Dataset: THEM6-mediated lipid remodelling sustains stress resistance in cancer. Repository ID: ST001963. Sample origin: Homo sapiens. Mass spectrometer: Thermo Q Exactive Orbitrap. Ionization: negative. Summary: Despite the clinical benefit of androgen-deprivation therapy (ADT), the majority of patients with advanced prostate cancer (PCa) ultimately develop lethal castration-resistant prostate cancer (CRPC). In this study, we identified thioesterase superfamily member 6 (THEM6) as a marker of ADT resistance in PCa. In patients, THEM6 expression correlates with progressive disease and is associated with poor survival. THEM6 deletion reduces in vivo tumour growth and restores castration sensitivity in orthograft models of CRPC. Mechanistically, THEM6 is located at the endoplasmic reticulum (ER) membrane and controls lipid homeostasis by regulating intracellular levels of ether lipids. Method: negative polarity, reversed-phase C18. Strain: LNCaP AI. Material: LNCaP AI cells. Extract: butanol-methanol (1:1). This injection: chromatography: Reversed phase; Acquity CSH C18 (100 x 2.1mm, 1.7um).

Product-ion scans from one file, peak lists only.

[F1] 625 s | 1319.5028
- 50-100%: 300.866; 318.876; 336.887
- 20-50%: 96.969; 216.928
- 5-20%: 106.903; 174.820; 275.757; 1080.541

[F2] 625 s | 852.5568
- 50-100%: 307.265
- 20-50%: 754.578
- 5-20%: 335.296; 464.315
- 0-5%: 446.302

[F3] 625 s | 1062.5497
- 50-100%: 339.327; 866.595
- 20-50%: 475.319; 602.350; 750.361; 844.603; 863.363
- 5-20%: 222.844; 757.571; 810.078

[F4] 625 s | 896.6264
- 50-100%: 96.970
- 20-50%: 78.959
- 5-20%: 391.359
- 0-5%: 641.811

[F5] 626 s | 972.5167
- 50-100%: 307.264
- 20-50%: 754.583
- 5-20%: 96.970; 198.919; 216.929; 464.312; 874.535
- 0-5%: 507.754; 931.657; 941.767

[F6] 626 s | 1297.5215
- 50-100%: 216.928
- 20-50%: 198.918
- 5-20%: 91.681; 96.969; 124.719; 161.385; 374.546

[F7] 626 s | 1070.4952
- 50-100%: 96.969; 216.928; 307.264; 874.539
- 20-50%: 198.918; 754.577
- 5-20%: 78.959; 245.776; 343.675; 813.914

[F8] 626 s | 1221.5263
- 50-100%: 300.865; 318.877; 336.888
- 20-50%: 96.969; 216.929; 1147.894
- 5-20%: 155.852; 189.097; 656.013; 923.983

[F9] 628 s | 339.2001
- 50-100%: 339.200
- 0-5%: 78.959; 144.957; 155.928; 165.953; 183.012; 216.010

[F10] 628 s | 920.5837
- 50-100%: 305.249
- 20-50%: 337.311
- 5-20%: 96.969; 233.948; 496.757; 532.013; 735.799; 822.611; 856.918
- 0-5%: 93.859

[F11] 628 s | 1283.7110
- 50-100%: 1185.747
- 20-50%: 152.997
- 5-20%: 109.963; 139.038; 281.248; 1103.748

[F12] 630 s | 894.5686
- 50-100%: 305.249
- 20-50%: 311.296; 796.593
- 5-20%: 87.865; 96.970; 126.858; 165.954; 330.673; 448.941; 636.962

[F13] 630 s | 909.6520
- 50-100%: 96.970
- 20-50%: 78.959
- 5-20%: 797.661

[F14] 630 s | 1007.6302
- 50-100%: 96.970
- 20-50%: 78.959; 909.654
- 5-20%: 176.937; 194.945; 346.103; 359.431; 670.853; 797.654; 996.668

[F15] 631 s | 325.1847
- 50-100%: 325.185
- 0-5%: 86.084; 93.008; 94.009; 155.828; 158.025; 183.012; 240.023; 258.166

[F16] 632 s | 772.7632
- 50-100%: 442.809; 460.819; 478.830
- 20-50%: 96.970; 424.797; 522.771; 540.780; 576.807
- 5-20%: 194.947; 558.791

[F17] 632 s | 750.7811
- 50-100%: 420.825; 456.848
- 20-50%: 96.969; 216.930; 438.835
- 5-20%: 194.947; 241.100; 254.262; 318.876; 336.887

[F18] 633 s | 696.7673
- 50-100%: 526.746; 544.751
- 20-50%: 96.970; 606.976

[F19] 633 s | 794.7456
- 50-100%: 87.903; 254.844; 482.799; 544.754
- 20-50%: 87.862; 203.872; 320.369

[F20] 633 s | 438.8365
- 50-100%: 96.970
- 20-50%: 300.867
- 5-20%: 78.959; 134.934; 145.830; 174.846; 313.089

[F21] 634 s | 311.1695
- 50-100%: 311.169
- 0-5%: 91.316; 183.012

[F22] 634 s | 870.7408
- 50-100%: 152.996; 309.280; 339.328; 365.340; 783.596
- 20-50%: 78.959; 281.248; 283.263; 333.281; 367.357

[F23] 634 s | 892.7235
- 50-100%: 91.099; 100.960; 120.890; 223.054; 464.787; 481.823; 598.790; 732.573; 869.813
- 20-50%: 76.919

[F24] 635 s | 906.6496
- 50-100%: 96.970
- 20-50%: 78.959

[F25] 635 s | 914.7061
- 50-100%: 73.008; 96.969; 452.164; 566.735

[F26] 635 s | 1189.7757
- 50-100%: 152.996; 281.249
- 20-50%: 279.233; 435.252; 697.484; 1189.773
- 5-20%: 415.226; 417.241

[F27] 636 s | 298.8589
- 50-100%: 53.035; 87.016; 91.916; 118.032; 205.125

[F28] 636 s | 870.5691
- 50-100%: 152.997; 309.281; 339.326; 367.358; 783.594
- 20-50%: 78.959; 281.249; 283.265; 365.343; 772.590

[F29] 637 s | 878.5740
- 50-100%: 333.280
- 20-50%: 780.593
- 5-20%: 464.314

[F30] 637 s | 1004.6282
- 50-100%: 96.970
- 20-50%: 176.936
- 5-20%: 78.959; 194.947; 334.209; 403.405; 530.933; 553.896; 842.010; 865.575

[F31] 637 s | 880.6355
- 50-100%: 96.970
- 20-50%: 78.959
- 5-20%: 333.279; 334.283; 335.287

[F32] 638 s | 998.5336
- 50-100%: 333.280
- 20-50%: 780.594
- 5-20%: 96.970; 464.315; 900.551
- 0-5%: 78.959

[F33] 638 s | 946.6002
- 50-100%: 303.233
- 20-50%: 365.342; 848.625
- 5-20%: 72.940; 140.011; 456.847; 562.391
- 0-5%: 260.265

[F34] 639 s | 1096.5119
- 50-100%: 333.280
- 20-50%: 216.929; 900.553
- 5-20%: 78.959; 96.970; 133.018; 198.918; 780.591; 1069.006

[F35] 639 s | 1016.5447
- 50-100%: 281.249
- 20-50%: 96.969; 337.312; 798.605; 918.549
- 5-20%: 78.959; 135.017; 275.922; 316.081; 1003.107

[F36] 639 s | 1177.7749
- 50-100%: 152.996
- 20-50%: 1177.764
- 5-20%: 220.893; 267.233; 281.248; 435.253; 447.303

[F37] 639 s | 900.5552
- 50-100%: 333.280
- 5-20%: 96.970; 249.144; 333.319; 464.314; 552.590; 780.596

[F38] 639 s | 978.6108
- 50-100%: 96.970
- 20-50%: 78.959; 176.936
- 5-20%: 120.016; 194.946; 432.406; 455.014

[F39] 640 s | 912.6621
- 50-100%: 96.970
- 20-50%: 78.959
- 0-5%: 818.745

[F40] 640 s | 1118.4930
- 50-100%: 333.280
- 20-50%: 78.959; 96.970; 300.866; 318.877; 565.044; 780.593; 900.543
- 5-20%: 319.733; 393.983

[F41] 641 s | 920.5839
- 50-100%: 303.233
- 20-50%: 339.326; 822.614
- 5-20%: 96.970; 163.949; 272.891; 299.006; 571.565; 722.096; 780.039

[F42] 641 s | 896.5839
- 50-100%: 281.249
- 20-50%: 337.312; 798.605
- 5-20%: 309.280

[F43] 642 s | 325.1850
- 50-100%: 325.184
- 0-5%: 55.027; 99.907; 169.133; 183.012; 185.145; 223.037

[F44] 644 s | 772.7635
- 50-100%: 281.248; 442.808; 460.817; 478.825
- 20-50%: 176.935; 309.280; 424.797; 576.800
- 5-20%: 96.969; 522.777

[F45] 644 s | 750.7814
- 50-100%: 456.846
- 20-50%: 96.970; 402.813; 420.824; 438.835
- 5-20%: 78.959; 176.936; 194.947; 318.880; 336.890

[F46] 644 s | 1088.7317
- 50-100%: 78.959; 96.970
- 5-20%: 540.948; 547.973; 694.688

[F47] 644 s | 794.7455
- 50-100%: 333.213; 464.789; 526.743
- 20-50%: 74.077; 152.969; 207.079

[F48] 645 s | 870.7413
- 50-100%: 152.996; 367.359; 783.603
- 20-50%: 78.959; 279.234; 460.819; 503.351
- 5-20%: 96.969; 339.326; 442.807

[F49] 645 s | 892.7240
- 50-100%: 598.787
- 20-50%: 68.087; 535.718; 543.992; 544.759; 562.767; 580.779; 815.156

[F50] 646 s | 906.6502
- 50-100%: 96.970
- 20-50%: 78.959

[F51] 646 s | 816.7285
- 50-100%: 72.192; 79.209; 87.887; 91.317; 96.970; 110.691; 194.319
- 20-50%: 65.103; 95.897; 97.839

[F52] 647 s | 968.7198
- 50-100%: 576.805
- 20-50%: 107.903; 194.947; 312.310; 454.909
- 5-20%: 67.021; 331.846

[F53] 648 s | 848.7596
- 50-100%: 456.847
- 20-50%: 96.969; 113.951; 194.948; 396.893; 420.823; 438.835; 616.188
- 5-20%: 142.909; 173.923

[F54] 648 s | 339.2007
- 50-100%: 339.200
- 0-5%: 51.984; 78.958; 86.973; 103.951; 255.010; 287.793

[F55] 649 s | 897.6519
- 50-100%: 96.970
- 20-50%: 78.959
- 5-20%: 105.064; 164.916; 176.938; 583.834; 785.657
- 0-5%: 68.055

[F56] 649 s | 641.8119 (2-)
- 50-100%: 96.970; 176.936; 194.946; 580.778; 696.764
- 20-50%: 216.929; 562.766; 598.788; 1254.583
- 5-20%: 732.106

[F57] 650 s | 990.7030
- 50-100%: 146.957; 203.924; 397.454; 402.808; 431.372; 473.996; 515.891; 580.779; 598.788; 747.586

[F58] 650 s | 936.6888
- 50-100%: 65.383; 65.479; 94.442; 106.832; 117.812; 233.312; 239.714; 243.486; 610.130; 708.511

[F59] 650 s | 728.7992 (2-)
- 50-100%: 336.888
- 20-50%: 434.866
- 5-20%: 136.688; 138.125; 194.946; 212.956; 318.876; 534.731; 797.903; 916.277

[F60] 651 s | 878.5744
- 50-100%: 305.249
- 20-50%: 780.596
- 5-20%: 96.969; 492.349; 818.684
- 0-5%: 168.043; 582.111; 630.542
